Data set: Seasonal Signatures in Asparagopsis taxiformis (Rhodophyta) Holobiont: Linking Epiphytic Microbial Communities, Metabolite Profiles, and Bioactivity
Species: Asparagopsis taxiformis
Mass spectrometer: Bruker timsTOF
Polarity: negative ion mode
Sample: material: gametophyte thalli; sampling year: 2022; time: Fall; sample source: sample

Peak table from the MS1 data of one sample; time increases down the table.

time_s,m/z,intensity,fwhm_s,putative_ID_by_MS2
31,532.654,3.1e4,5,
31,462.668,3.1e4,5,
31,252.833,2.9e4,7,
31,288.738,2.8e4,7,
31,350.733,2.7e4,9,
31,514.643,2.5e4,5,
31,386.738,2.5e4,7,
31,248.756,2.4e4,7,
31,103.004,2.3e4,11,
31,179.039,2.3e4,7,
31,254.750,2.3e4,7,
31,346.778,2.1e4,5,
31,266.818,2.0e4,7,
31,378.747,1.7e4,5,
31,376.749,1.7e4,5,
31,192.897,1.5e4,7,
31,338.752,1.5e4,7,
31,176.902,1.4e4,7,
31,362.750,1.4e4,7,
31,250.835,1.4e4,7,
31,190.898,1.4e4,7,
31,296.742,1.2e4,5,
31,174.904,1.1e4,7,
31,324.755,1.1e4,7,
31,326.753,1.1e4,7,
31,294.744,9.3e3,5,
31,326.833,8.5e3,7,
31,360.817,8.4e3,7,
31,298.819,7.3e3,7,
31,348.777,6.7e3,7,
31,253.093,5.9e3,11,
31,358.820,5.2e3,5,
31,160.922,5.1e3,7,
33,228.833,2.8e4,9,
33,226.833,1.5e4,25,
33,302.789,1.5e4,12,
33,134.986,1.2e4,9,
33,230.831,1.2e4,11,
33,520.589,9.8e3,7,
33,522.587,9.8e3,7,
33,300.792,7.6e3,12,
33,394.723,5.9e3,20,
33,440.663,5.6e3,5,
33,136.983,3.9e3,9,
35,380.714,7.0e5,12,
35,322.809,1.8e4,7,
35,228.814,1.8e4,27,
35,230.811,1.7e4,28,
35,304.787,1.1e4,11,
35,320.811,9.5e3,6,
35,198.840,8.5e3,16,
35,225.856,7.8e3,6,
35,370.795,7.3e3,7,
35,223.858,6.7e3,6,
35,180.933,4.5e3,10,
35,178.935,4.4e3,12,
37,126.905,1.9e6,13,
37,390.751,4.4e4,11,
37,392.749,2.4e4,13,
37,247.979,1.9e4,9,
37,271.844,1.6e4,7,
37,200.838,1.5e4,17,
37,188.905,1.4e4,22,
37,375.892,9.9e3,7,
37,368.797,9.1e3,7,
37,416.783,5.6e3,7,
39,276.800,6.8e4,19,
39,202.836,7.4e3,16,
40,438.650,5.5e3,13,
43,436.649,4.0e3,12,
45,390.662,3.9e3,17,
45,170.944,3.9e3,17,
46,232.847,1.4e4,22,
47,230.849,2.7e4,22,
47,228.851,1.4e4,21,
47,372.823,7.2e3,17,
47,168.947,5.5e3,17,
50,214.894,5.5e4,16,
51,212.896,4.1e4,18,
52,388.736,4.7e3,19,
53,258.844,5.4e5,31,
53,256.846,2.6e5,34,
53,118.914,7.9e3,37,
54,120.912,8.1e3,33,
135,204.865,3.8e3,46,
216,246.817,6.5e3,64,
217,248.815,1.4e4,70,
219,250.813,1.0e4,66,
237,276.819,1.5e4,27,
237,272.823,1.4e4,26,
238,274.821,2.8e4,26,
242,372.824,6.3e3,29,
249,238.826,4.4e3,16,
260,292.765,1.6e4,51,
260,290.767,6.0e3,52,
265,296.761,5.6e3,51,
271,294.763,1.5e4,53,
274,284.774,7.4e3,15,
275,282.776,7.7e3,16,
289,242.176,4.2e3,8,
294,326.726,4.1e4,22,
295,328.723,4.7e4,19,
295,324.728,1.2e4,19,
295,332.719,4.1e3,23,
305,474.769,5.5e3,9,
305,472.771,5.4e3,9,
305,374.836,4.2e3,10,
309,124.925,8.4e3,9,
311,138.940,1.6e4,9,
311,140.938,1.3e4,9,
311,126.922,7.6e3,10,
313,182.825,4.5e4,106,
313,180.827,2.4e4,105,
313,184.823,2.2e4,106,
315,226.835,9.6e3,32,
315,180.842,3.8e3,65,
316,239.078,1.4e4,33,
316,230.831,8.5e3,32,
317,162.841,1.3e5,42,
318,372.673,3.5e5,40,
318,158.845,1.5e5,41,
318,504.577,7.1e3,8,
318,418.678,7.0e3,41,
318,502.579,7.0e3,9,
318,390.684,3.8e3,35,
320,374.671,2.3e5,39,
320,228.833,1.8e4,32,
320,416.681,4.7e3,40,
320,420.676,4.7e3,33,
320,432.694,4.1e3,38,
321,160.843,2.9e5,41,
321,370.675,2.4e5,39,
321,368.677,6.0e4,40,
322,373.677,1.3e4,37,
324,193.124,6.7e3,7,
326,418.200,1.6e4,8,
328,482.674,4.4e3,5,
329,293.177,9.0e4,7,C17H25O4-
329,236.106,3.2e4,6,
329,221.155,1.9e4,6,
329,157.124,6.7e3,7,
329,315.158,5.0e3,5,
329,395.085,3.9e3,5,
334,230.812,6.3e3,68,
358,446.839,5.4e3,7,
359,138.940,7.7e3,9,
359,167.108,4.5e3,7,
360,496.111,3.9e4,7,
360,578.036,1.5e4,8,
360,576.037,8.9e3,8,
360,140.938,6.8e3,9,
360,520.091,4.0e3,7,
361,126.922,4.9e3,10,
362,362.753,1.3e4,9,
362,124.925,4.9e3,9,
362,358.757,4.6e3,8,
363,360.755,1.4e4,9,
363,516.659,6.1e3,7,
363,364.750,4.8e3,8,
363,514.660,3.9e3,7,
364,195.140,7.4e3,6,
364,171.139,5.5e3,6,
366,218.932,4.1e3,7,
369,732.940,8.7e3,11,
374,206.155,5.5e3,6,
376,326.907,7.3e3,14,
377,235.122,1.8e4,5,
377,221.155,1.3e4,7,
377,372.118,5.2e3,5,
377,292.192,5.2e3,5,
377,374.116,5.0e3,7,
381,223.029,6.1e3,6,
382,188.940,1.9e4,58,
382,334.897,9.1e3,57,
382,400.869,7.6e3,54,
382,122.968,6.7e3,61,
383,228.932,1.1e4,57,
383,294.904,8.0e3,56,
385,280.828,5.5e3,6,
385,312.915,4.5e3,18,
390,277.185,5.6e3,17,
391,228.814,1.3e4,8,
391,380.715,1.2e4,5,
391,230.812,1.2e4,8,
391,188.906,4.5e3,8,
394,182.825,4.3e4,9,
394,180.827,2.2e4,9,
394,184.823,2.0e4,9,
394,286.740,1.3e4,47,
394,284.742,7.3e3,43,
394,180.842,7.0e3,8,
394,288.738,5.6e3,49,
394,178.845,5.4e3,9,
395,684.439,4.3e3,7,
397,124.925,1.6e5,8,
397,126.922,1.5e5,8,
397,138.940,1.4e5,8,
397,446.710,5.8e4,8,
397,386.689,5.5e4,8,
397,432.694,5.5e4,8,
